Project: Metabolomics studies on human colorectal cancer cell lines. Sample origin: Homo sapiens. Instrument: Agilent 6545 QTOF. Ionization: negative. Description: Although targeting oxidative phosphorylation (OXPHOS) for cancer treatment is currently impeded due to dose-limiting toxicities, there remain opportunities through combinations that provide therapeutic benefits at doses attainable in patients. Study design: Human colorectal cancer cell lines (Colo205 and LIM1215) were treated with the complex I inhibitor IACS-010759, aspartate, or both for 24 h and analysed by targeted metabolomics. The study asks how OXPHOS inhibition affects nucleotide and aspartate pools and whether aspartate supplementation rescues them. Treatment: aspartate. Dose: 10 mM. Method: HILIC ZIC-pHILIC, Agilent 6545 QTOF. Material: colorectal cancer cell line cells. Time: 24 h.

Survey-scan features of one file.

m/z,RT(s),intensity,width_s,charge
259.921,1392,2.2e3,99,-
331.001,1393,2.3e3,22,-
312.900,1393,2.1e3,49,-
234.941,1395,4.0e3,18,-
380.976,1395,2.1e3,36,-
603.988,1395,2.4e3,9,-
188.035,1396,3.9e3,149,-
137.988,1396,3.3e3,103,-
370.868,1397,2.8e3,113,-
258.940,1398,4.7e3,76,-
78.970,1398,4.1e3,4,-
133.014,1399,2.8e3,6,-
174.971,1400,8.0e3,9,-
417.096,1401,8.9e3,4,-
313.952,1401,3.9e3,55,-
239.158,1401,2.5e3,59,-
311.901,1402,2.3e3,62,-
310.902,1404,8.7e3,135,-
132.923,1404,3.2e3,138,-
214.914,1406,4.0e3,135,-
294.900,1406,3.9e3,84,-
326.035,1406,3.3e3,24,-
189.032,1406,3.1e3,11,-
241.964,1407,2.3e3,72,-
139.013,1408,2.2e3,14,-
353.079,1410,2.7e3,32,-
239.160,1414,2.3e3,9,-
202.943,1415,3.1e3,51,-
257.925,1418,2.6e3,108,-
294.900,1420,3.6e3,48,-
189.034,1420,2.2e3,11,-
350.882,1424,4.8e3,5,-
435.084,1425,4.9e3,157,-
78.977,1425,3.2e3,30,-
156.960,1427,4.2e3,5,-
352.098,1427,3.4e3,5,-
196.921,1429,1.0e4,9,1
234.940,1430,2.8e3,20,-
188.956,1431,2.4e3,23,-
258.940,1435,4.0e3,86,-
